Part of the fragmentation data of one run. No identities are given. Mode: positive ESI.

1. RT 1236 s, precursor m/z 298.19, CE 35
s > 33 %: 280.79. m 8–33 %: 279.76. w ≤ 8 %: 118.99, 199.23, 228.28, 237.53, 241.22, 253.12, 254.43, 255.10, 256.21, 257.17, 260.33, 262.22, 266.22, 267.09, 269.17, 270.28, 274.38, 277.32, 278.30, 282.43, 283.36, 284.34, 287.51, 288.40, 289.25, 298.42.

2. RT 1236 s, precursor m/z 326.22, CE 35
s > 33 %: 119.06, 280.55, 281.25, 306.17, 307.54, 308.26, 309.24. m 8–33 %: 236.97, 238.37, 244.37, 255.36, 266.10, 268.05, 282.14, 283.13, 284.17, 285.02, 291.15, 294.17, 295.66, 297.32, 298.34, 303.23, 305.22, 310.44, 316.88, 317.80, 325.89.

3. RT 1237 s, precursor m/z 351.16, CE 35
s > 33 %: 208.15. m 8–33 %: 144.08, 206.12, 209.13, 319.21. w ≤ 8 %: 124.11, 207.19, 318.38, 320.30, 331.25, 337.29.

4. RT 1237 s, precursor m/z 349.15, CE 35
s > 33 %: 206.18, 208.06. m 8–33 %: 142.22, 317.14. w ≤ 8 %: 124.01, 144.10, 204.15, 329.28, 331.25, 335.22.

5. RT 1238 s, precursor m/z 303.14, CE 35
s > 33 %: 285.17. m 8–33 %: 215.18, 217.13, 241.13, 257.32, 259.08, 261.21, 271.04, 272.22, 273.22, 274.50, 275.37, 282.14, 283.32, 286.27, 287.28, 291.21, 293.20, 294.08. w ≤ 8 %: 140.93, 201.22, 243.23, 256.68, 258.21, 269.20, 288.18, 289.23, 292.46.

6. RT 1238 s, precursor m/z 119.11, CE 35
s > 33 %: 62.98, 90.99, 98.36, 101.07, 102.08, 107.27, 109.97. m 8–33 %: 60.00, 69.06, 72.03, 73.01, 74.95, 89.98, 118.84. w ≤ 8 %: 69.78, 75.98, 77.02, 77.90, 87.10, 88.10, 89.11, 95.35, 96.30, 99.58, 108.08, 110.67, 111.59, 115.98.

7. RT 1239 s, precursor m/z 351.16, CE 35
s > 33 %: 208.09. m 8–33 %: 144.03, 209.13, 319.18. w ≤ 8 %: 124.03, 206.15, 304.29, 318.12, 320.29, 331.22, 332.32, 337.31.

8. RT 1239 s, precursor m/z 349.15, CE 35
s > 33 %: 206.14, 208.11. m 8–33 %: 142.06, 317.21. w ≤ 8 %: 124.01, 144.07, 204.13, 302.29, 329.17, 331.16, 335.13.

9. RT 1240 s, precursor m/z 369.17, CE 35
s > 33 %: 337.22, 349.05, 351.12. m 8–33 %: 205.24, 207.22, 265.08, 323.17, 324.20, 327.17, 352.08, 353.05, 359.39, 360.35. w ≤ 8 %: 188.20, 189.22, 206.23, 247.14, 264.20, 281.15, 289.31, 295.32, 296.78, 325.34, 328.29, 331.13, 333.14, 345.13, 346.27.

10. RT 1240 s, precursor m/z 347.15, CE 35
s > 33 %: 206.13, 208.11. m 8–33 %: 142.16, 315.19, 329.22. w ≤ 8 %: 122.16, 140.17, 204.11, 215.07, 257.22, 258.98, 286.24, 301.14, 302.24, 303.38, 318.95, 327.45, 328.44, 330.26, 333.24, 336.72, 337.64.

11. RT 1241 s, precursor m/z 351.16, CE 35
s > 33 %: 208.10. m 8–33 %: 144.05, 209.23, 319.21. w ≤ 8 %: 176.08, 206.11, 289.18, 304.23, 317.10, 318.33, 320.28, 331.26, 333.30.

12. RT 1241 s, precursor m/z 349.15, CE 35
s > 33 %: 206.09, 208.13. m 8–33 %: 142.05, 317.20. w ≤ 8 %: 124.07, 144.12, 204.17, 287.18, 299.15, 302.22, 329.15, 331.13, 335.28.

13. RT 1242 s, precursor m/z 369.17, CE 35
s > 33 %: 337.22, 349.19, 351.07. m 8–33 %: 205.13, 265.21, 323.37, 324.39, 327.28, 333.22, 345.34, 359.43, 360.34. w ≤ 8 %: 189.12, 211.21, 212.22, 247.03, 251.29, 297.30, 308.49, 309.45, 315.34, 318.33, 322.38, 346.34, 347.95, 352.22, 353.35, 358.64.

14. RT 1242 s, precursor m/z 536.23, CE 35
s > 33 %: 518.16. m 8–33 %: 486.33, 504.36. w ≤ 8 %: 319.20, 321.21, 323.26, 337.31, 339.18, 341.26, 503.47, 516.14, 519.01, 526.72.

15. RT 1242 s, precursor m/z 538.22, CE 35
s > 33 %: 520.16. m 8–33 %: 321.25, 341.21, 506.23, 518.22. w ≤ 8 %: 319.20, 323.24, 339.28, 343.19, 462.07, 486.28, 487.75, 488.37, 494.20, 498.24, 505.59, 521.20.

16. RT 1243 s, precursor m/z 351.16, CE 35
s > 33 %: 208.11. m 8–33 %: 144.05, 206.14, 209.13, 319.21. w ≤ 8 %: 123.94, 145.11, 176.19, 231.14, 248.86, 287.22, 288.30, 289.20, 306.15, 307.11, 311.21, 317.00, 318.25, 320.23, 329.07, 331.18, 332.25, 333.28, 334.36, 337.23.

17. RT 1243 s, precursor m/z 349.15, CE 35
s > 33 %: 206.10, 208.07. m 8–33 %: 142.08, 287.19, 317.16, 331.11. w ≤ 8 %: 122.16, 123.99, 144.09, 159.16, 176.04, 201.19, 204.20, 257.20, 261.30, 299.15, 302.31, 303.25, 304.64, 305.25, 315.13, 329.22, 332.24, 335.30.

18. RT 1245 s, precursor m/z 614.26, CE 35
s > 33 %: 417.09. m 8–33 %: 380.88, 398.94, 435.00, 596.19. w ≤ 8 %: 397.17, 415.21, 434.17, 452.53, 453.19, 461.26, 467.22, 511.78, 525.28, 555.29, 561.11, 567.11, 567.92, 570.10, 576.82, 578.32, 579.03, 582.16, 583.87, 594.27, 597.38, 598.93, 604.30.

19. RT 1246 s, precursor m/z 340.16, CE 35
s > 33 %: 231.04, 304.91. m 8–33 %: 248.97, 287.16. w ≤ 8 %: 105.05, 127.09, 266.10, 322.22.

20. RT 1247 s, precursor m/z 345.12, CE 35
s > 33 %: 301.18. w ≤ 8 %: 206.05, 227.04, 259.16, 271.11, 283.15, 284.18, 311.37, 320.45, 321.22, 325.29, 326.63, 327.26, 328.30.

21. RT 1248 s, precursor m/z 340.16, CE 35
s > 33 %: 230.97, 304.93. m 8–33 %: 248.94, 287.16, 304.30. w ≤ 8 %: 104.98, 127.07, 183.09, 266.17, 305.82.

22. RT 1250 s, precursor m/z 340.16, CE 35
s > 33 %: 304.87. m 8–33 %: 231.01, 249.25, 287.12. w ≤ 8 %: 105.08, 127.05, 248.61, 266.16.

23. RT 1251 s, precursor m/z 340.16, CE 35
s > 33 %: 304.92. m 8–33 %: 231.00, 248.93, 287.08. w ≤ 8 %: 105.06, 127.05, 232.16, 266.12, 288.21, 305.94.

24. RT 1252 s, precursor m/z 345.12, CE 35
s > 33 %: 301.16. w ≤ 8 %: 206.18, 227.13, 241.26, 259.22, 271.14, 283.26, 327.21.

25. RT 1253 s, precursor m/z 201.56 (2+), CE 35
s > 33 %: 181.10, 189.77. w ≤ 8 %: 183.05, 198.61, 201.63.

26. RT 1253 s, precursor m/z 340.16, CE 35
s > 33 %: 304.92. m 8–33 %: 231.04, 249.15, 287.07. w ≤ 8 %: 105.06, 127.03, 232.11, 248.49, 266.16, 288.11, 305.95.

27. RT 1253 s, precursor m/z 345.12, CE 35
s > 33 %: 301.16. w ≤ 8 %: 206.18, 227.08, 259.27, 271.13, 283.36, 307.36, 326.91.

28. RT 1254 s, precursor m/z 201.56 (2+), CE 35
s > 33 %: 181.10, 189.78. w ≤ 8 %: 198.80, 201.57.

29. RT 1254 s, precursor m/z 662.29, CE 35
s > 33 %: 293.12, 541.01, 618.52, 630.32, 644.31. m 8–33 %: 291.23, 324.38, 329.24, 360.42, 475.12, 478.37, 500.22, 501.26, 504.75, 506.93, 517.54, 530.72, 538.95, 576.69, 581.33, 588.54, 589.91, 611.11, 612.51, 619.64, 629.60, 642.19, 643.44.

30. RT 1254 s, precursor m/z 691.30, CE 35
s > 33 %: 651.29, 670.76, 671.38. m 8–33 %: 303.20, 321.24, 323.23, 341.05, 343.16, 639.15, 653.23, 673.32. w ≤ 8 %: 261.27, 263.34, 305.24, 319.14, 322.46, 351.05, 367.24, 530.41, 531.32, 533.30, 638.38, 641.29, 650.26, 652.39, 659.25, 669.67, 672.30.

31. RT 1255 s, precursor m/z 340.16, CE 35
s > 33 %: 231.04, 305.03. m 8–33 %: 249.09, 287.12, 304.37. w ≤ 8 %: 105.01, 127.07, 232.08, 248.43, 266.21, 288.14, 306.05, 321.24.

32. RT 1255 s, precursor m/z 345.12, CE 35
s > 33 %: 301.17. w ≤ 8 %: 206.09, 227.16, 241.22, 259.21, 271.06, 283.24.

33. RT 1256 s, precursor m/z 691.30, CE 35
s > 33 %: 651.22, 671.26. m 8–33 %: 303.26, 321.19, 323.25, 341.04, 639.14, 653.26, 670.33, 673.31. w ≤ 8 %: 261.21, 263.37, 301.25, 305.25, 319.18, 322.36, 342.13, 343.21, 349.08, 351.02, 530.12, 531.40, 638.36, 650.29, 652.37, 658.43, 659.29, 672.27.

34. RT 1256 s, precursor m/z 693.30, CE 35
s > 33 %: 652.23, 653.23, 672.30, 673.32. m 8–33 %: 305.20, 323.26, 341.17, 342.28, 343.21, 533.31, 640.03, 641.16, 654.29, 661.34, 674.29. w ≤ 8 %: 263.26, 303.24, 304.19, 319.15, 321.23, 322.23, 324.34, 344.12, 514.35, 532.24, 623.44, 660.23, 675.32.

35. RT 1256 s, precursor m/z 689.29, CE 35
s > 33 %: 649.30, 669.24, 671.21. m 8–33 %: 303.13, 321.21, 339.14, 341.10, 367.19, 637.17, 650.77, 651.41, 657.16. w ≤ 8 %: 261.24, 301.27, 305.31, 317.27, 319.30, 323.13, 343.09, 349.18, 510.36, 528.08, 530.24, 531.36, 619.50, 639.05, 648.58, 653.21.

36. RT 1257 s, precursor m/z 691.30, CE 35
s > 33 %: 651.23, 670.51, 671.32. m 8–33 %: 303.22, 321.21, 323.17, 341.18, 639.21, 650.31, 652.25, 653.24, 669.36, 672.36, 673.27. w ≤ 8 %: 261.26, 301.20, 305.27, 319.21, 322.25, 339.13, 340.25, 342.35, 343.20, 637.22, 638.39, 641.09, 649.13, 659.26.

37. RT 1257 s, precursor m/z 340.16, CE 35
s > 33 %: 304.89. m 8–33 %: 230.96, 249.04, 287.09. w ≤ 8 %: 105.03, 126.96, 248.14, 266.15, 322.16.

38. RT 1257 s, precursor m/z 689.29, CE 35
s > 33 %: 649.19, 669.35, 671.36. m 8–33 %: 303.21, 321.19, 339.14, 341.09, 637.19, 650.61, 651.29, 668.31. w ≤ 8 %: 261.13, 263.21, 301.32, 305.24, 317.24, 319.35, 322.24, 323.31, 343.15, 349.13, 367.25, 530.32, 639.19, 652.56, 653.36, 657.22, 670.49.

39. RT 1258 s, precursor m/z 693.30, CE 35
s > 33 %: 652.31, 653.21, 672.46, 673.35. m 8–33 %: 305.26, 323.27, 343.11, 640.39, 641.20, 674.40. w ≤ 8 %: 263.30, 303.27, 304.42, 319.16, 321.21, 322.26, 324.31, 341.12, 342.09, 344.30, 351.09, 532.49, 533.37, 654.28, 660.29, 661.39, 671.71, 675.33.

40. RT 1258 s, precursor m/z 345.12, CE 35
s > 33 %: 301.21. w ≤ 8 %: 144.00, 206.13, 227.20, 259.25, 271.15, 283.16, 313.28, 321.30, 323.26, 325.29, 327.23, 335.42.

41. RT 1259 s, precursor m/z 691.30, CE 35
s > 33 %: 651.23, 670.49, 671.35. m 8–33 %: 303.17, 321.29, 323.27, 341.17, 639.22, 649.43, 650.46, 652.25, 653.26, 669.31, 672.34, 673.27. w ≤ 8 %: 301.34, 305.25, 319.15, 339.13, 340.55, 342.15, 343.18, 351.15, 637.24, 638.38, 641.18, 648.62, 659.31.

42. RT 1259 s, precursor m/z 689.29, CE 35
s > 33 %: 669.26, 671.29. m 8–33 %: 303.23, 321.19, 339.17, 341.15, 637.28, 649.25, 650.68, 651.32, 670.32. w ≤ 8 %: 259.26, 261.29, 301.22, 305.33, 317.16, 319.13, 323.23, 343.11, 351.11, 367.07, 636.56, 639.21, 648.63, 652.49, 653.30, 657.28, 667.81.

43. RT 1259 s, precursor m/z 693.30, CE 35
s > 33 %: 653.23, 672.28, 673.30. m 8–33 %: 305.21, 323.23, 343.15, 641.21, 652.22, 674.30. w ≤ 8 %: 263.32, 303.26, 304.22, 319.10, 321.29, 322.40, 324.26, 341.07, 342.23, 344.23, 351.05, 518.36, 532.31, 533.42, 640.34, 654.28, 660.26, 661.16, 675.32.

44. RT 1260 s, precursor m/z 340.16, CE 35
s > 33 %: 304.90. m 8–33 %: 231.11, 248.93, 287.04. w ≤ 8 %: 105.04, 127.08, 266.14, 322.25.

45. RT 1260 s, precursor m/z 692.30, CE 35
s > 33 %: 652.24, 671.49, 672.37. m 8–33 %: 303.19, 305.19, 321.26, 322.27, 323.29, 341.10, 342.21, 343.23, 640.24, 651.34, 654.31, 660.31, 674.33. w ≤ 8 %: 261.19, 262.28, 304.24, 306.30, 324.28, 351.25, 531.41, 639.29, 642.28, 653.29, 659.26, 673.39.

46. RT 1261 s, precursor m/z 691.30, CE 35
s > 33 %: 651.27, 670.47, 671.34. m 8–33 %: 303.23, 321.16, 341.10, 343.17, 639.20, 649.25, 650.55, 652.24, 653.22, 669.28, 672.33, 673.23. w ≤ 8 %: 261.22, 301.18, 305.24, 322.35, 323.15, 339.18, 342.16, 351.28, 530.38, 637.14, 638.16, 640.88, 659.35.

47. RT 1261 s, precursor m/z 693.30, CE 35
s > 33 %: 653.26, 672.29, 673.29. m 8–33 %: 305.23, 323.25, 343.16, 641.11, 652.21, 675.39. w ≤ 8 %: 257.26, 263.23, 303.17, 304.37, 319.22, 321.23, 322.27, 324.38, 341.07, 342.14, 344.30, 350.98, 518.36, 640.08, 654.32, 655.22, 660.44, 661.31, 674.35.

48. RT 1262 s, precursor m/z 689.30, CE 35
s > 33 %: 669.33, 671.28. m 8–33 %: 303.24, 321.17, 339.13, 341.21, 637.22, 648.70, 649.34, 651.19, 657.30, 668.39, 670.43. w ≤ 8 %: 261.28, 301.32, 305.30, 319.26, 323.24, 340.35, 343.24, 349.04, 528.21, 530.35, 639.00, 645.34, 650.43, 653.29, 656.42.

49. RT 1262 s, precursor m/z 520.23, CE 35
s > 33 %: 488.20. m 8–33 %: 487.17. w ≤ 8 %: 500.22.

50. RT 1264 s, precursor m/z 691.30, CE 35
s > 33 %: 651.22, 671.37. m 8–33 %: 303.40, 321.24, 323.29, 341.12, 343.16, 530.29, 639.37, 650.55, 653.22, 659.29, 670.71, 672.71, 673.46. w ≤ 8 %: 261.34, 263.31, 305.24, 319.33, 349.20, 351.14, 516.31, 518.30, 638.69, 641.26, 647.29, 652.33, 658.61.

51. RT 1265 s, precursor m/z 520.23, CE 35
s > 33 %: 488.22. m 8–33 %: 475.31, 487.47. w ≤ 8 %: 357.16, 358.28, 359.21, 433.30, 476.33, 486.42, 499.32, 500.30, 501.26, 502.26, 503.34.

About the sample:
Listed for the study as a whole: Medicago truncatula, blank sample
Mass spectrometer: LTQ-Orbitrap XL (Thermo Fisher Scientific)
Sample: cultivar: Jemalong A17; treatment: 18O-labeled; organism: Medicago truncatula; tissue: shoot
Data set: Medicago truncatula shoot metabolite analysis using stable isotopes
